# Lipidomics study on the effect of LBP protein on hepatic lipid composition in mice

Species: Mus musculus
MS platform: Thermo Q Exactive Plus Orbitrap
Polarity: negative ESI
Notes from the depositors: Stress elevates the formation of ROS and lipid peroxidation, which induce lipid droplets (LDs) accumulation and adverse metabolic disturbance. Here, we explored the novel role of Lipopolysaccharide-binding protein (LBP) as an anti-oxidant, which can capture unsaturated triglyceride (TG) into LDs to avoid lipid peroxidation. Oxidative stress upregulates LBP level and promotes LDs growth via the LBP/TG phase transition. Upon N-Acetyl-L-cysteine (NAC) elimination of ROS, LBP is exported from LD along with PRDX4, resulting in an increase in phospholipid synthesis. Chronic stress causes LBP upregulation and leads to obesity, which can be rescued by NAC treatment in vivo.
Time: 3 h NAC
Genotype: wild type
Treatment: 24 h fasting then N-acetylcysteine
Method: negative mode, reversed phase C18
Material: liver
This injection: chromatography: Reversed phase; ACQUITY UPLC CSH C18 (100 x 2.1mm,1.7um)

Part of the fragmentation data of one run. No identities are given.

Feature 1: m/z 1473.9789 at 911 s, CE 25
[78.9579:18%;152.9950:33%;279.2328:100%;305.2484:22%;415.2255:38%;433.2364:14%;441.2412:5%;695.4662:23%;721.4819:22%;1473.9788:27%]

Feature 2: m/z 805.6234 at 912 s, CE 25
[110.9263:9%;228.9276:15%;281.2478:21%;301.2206:12%;520.1679:9%;563.9437:9%;627.5213:100%;745.5566:20%;759.6226:52%]

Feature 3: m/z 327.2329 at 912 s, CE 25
[75.0074:44%;283.2431:100%;301.2268:85%]

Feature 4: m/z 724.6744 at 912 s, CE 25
[152.9952:10%;279.2328:100%;280.2365:54%;281.2404:12%;415.2256:12%;416.2265:5%;678.6765:7%]

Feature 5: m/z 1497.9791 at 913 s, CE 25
[78.9579:21%;152.9950:39%;279.2328:100%;281.2484:19%;327.2331:7%;415.2256:41%;417.2408:5%;433.2362:15%;695.4662:10%;697.4816:16%;743.4669:14%;745.4823:9%;1497.9796:23%]

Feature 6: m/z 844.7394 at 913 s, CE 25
[105.1060:8%;200.8542:7%;279.2329:100%;301.2156:19%;728.0540:9%;750.8724:8%]

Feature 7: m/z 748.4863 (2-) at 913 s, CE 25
[96.9646:5%;152.9949:18%;253.5340:5%;279.2330:100%;280.2382:6%;281.2486:38%;283.2434:9%;301.2000:13%;301.2422:14%;327.2337:17%;329.2505:6%;347.4955:5%;415.2273:29%;481.1956:5%]

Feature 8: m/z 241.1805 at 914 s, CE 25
[80.9541:12%;102.9518:11%;105.0728:10%;197.1554:15%;222.0087:11%;241.1801:100%]

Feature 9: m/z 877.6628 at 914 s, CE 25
[110.9325:19%;366.2360:23%;401.3659:22%;445.9433:22%;699.5660:100%;741.6154:49%;831.6569:52%]

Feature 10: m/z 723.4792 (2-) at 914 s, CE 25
[152.9951:8%;279.2328:100%;280.2362:9%;415.2258:19%;677.6613:4%]

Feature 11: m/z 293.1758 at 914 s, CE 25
[193.1593:19%;220.1460:17%;221.1543:77%;229.1505:4%;236.1050:100%;249.1851:11%;293.1773:52%]

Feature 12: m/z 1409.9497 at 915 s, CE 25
[78.9580:20%;127.0110:8%;152.9955:44%;241.2174:17%;279.2327:100%;301.1993:23%;301.2432:33%;415.2270:30%;657.4531:23%;695.4652:17%;906.4107:11%;931.3242:12%;1409.9576:32%]

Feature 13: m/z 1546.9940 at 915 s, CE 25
[78.6743:13%;78.9577:36%;152.9949:46%;168.0501:13%;172.5340:14%;279.2334:100%;280.2338:16%;301.2377:24%;327.2319:13%;413.3197:13%;415.2270:37%;433.2355:17%;912.7452:13%;1520.3871:14%]

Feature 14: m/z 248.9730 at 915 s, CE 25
[248.9115:1%;248.9730:100%;249.0349:1%;249.1497:1%]

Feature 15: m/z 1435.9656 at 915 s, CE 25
[78.9578:22%;152.9949:37%;267.2325:32%;279.2332:100%;301.2356:23%;403.2269:11%;415.2251:39%;433.2359:15%;683.4650:31%;695.4639:29%;725.6794:6%;745.5100:5%;1245.8792:5%;1435.9629:35%]

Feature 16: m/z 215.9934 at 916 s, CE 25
[144.0082:2%;172.0025:1%;215.9930:100%]

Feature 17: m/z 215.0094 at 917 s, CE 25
[214.9606:1%;215.0093:100%;215.0481:1%;215.0577:1%;215.1277:1%]

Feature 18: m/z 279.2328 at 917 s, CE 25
[147.1847:2%;279.2329:100%]

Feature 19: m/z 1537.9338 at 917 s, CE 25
[148.2278:7%;152.9948:10%;191.1689:9%;238.1350:8%;279.2328:100%;301.2321:42%;323.8288:8%;329.3858:7%;394.9032:7%;415.2249:25%;492.6866:8%;742.6832:9%;853.4382:43%;1469.9492:100%]

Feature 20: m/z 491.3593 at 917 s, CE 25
[89.0403:79%;213.1418:77%;223.7669:74%;301.2148:86%;329.0392:100%;344.8462:77%;401.4380:97%]

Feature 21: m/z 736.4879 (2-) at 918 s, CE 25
[97.6745:7%;132.4967:6%;152.0195:6%;152.9957:10%;162.3418:8%;166.4999:6%;168.0313:7%;235.9508:7%;279.2332:100%;280.2361:22%;301.2295:24%;305.2481:35%;385.4014:7%;415.2291:15%]

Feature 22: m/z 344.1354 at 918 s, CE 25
[96.0577:83%;110.9449:89%;168.0563:100%;214.8683:92%;290.7232:87%]

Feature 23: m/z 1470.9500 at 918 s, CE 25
[78.9579:5%;152.9949:19%;279.2328:91%;280.2362:28%;301.2371:5%;415.2256:24%;416.2298:8%;853.4431:27%;854.4438:27%;1470.9496:100%]

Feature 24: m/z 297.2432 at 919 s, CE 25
[242.9614:3%;297.2435:100%]

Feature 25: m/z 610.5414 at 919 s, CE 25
[90.0276:29%;98.1937:26%;140.4293:31%;301.2308:100%;304.4090:32%]

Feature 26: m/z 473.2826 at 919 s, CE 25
[108.3931:7%;141.2895:7%;187.5219:7%;235.2471:7%;473.2832:100%]

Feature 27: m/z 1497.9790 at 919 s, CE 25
[78.9579:21%;152.9950:40%;279.2329:100%;280.2364:5%;281.2485:24%;327.2330:8%;415.2255:41%;417.2409:8%;433.2360:16%;695.4664:10%;697.4819:16%;743.4662:15%;745.4813:9%;1497.9781:30%]

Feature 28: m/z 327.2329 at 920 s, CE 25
[77.8921:27%;168.0479:36%;206.8575:35%;283.2425:100%]

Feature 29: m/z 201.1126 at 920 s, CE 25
[83.0492:5%;97.0286:10%;121.0366:4%;138.9604:4%;139.0755:8%;139.1119:21%;157.0863:13%;158.8924:9%;159.8922:5%;183.0661:9%;183.1019:14%;201.1126:100%]

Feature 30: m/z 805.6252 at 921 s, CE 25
[144.8872:12%;281.2468:14%;301.2133:36%;627.5209:100%;745.5510:16%;759.6136:62%]
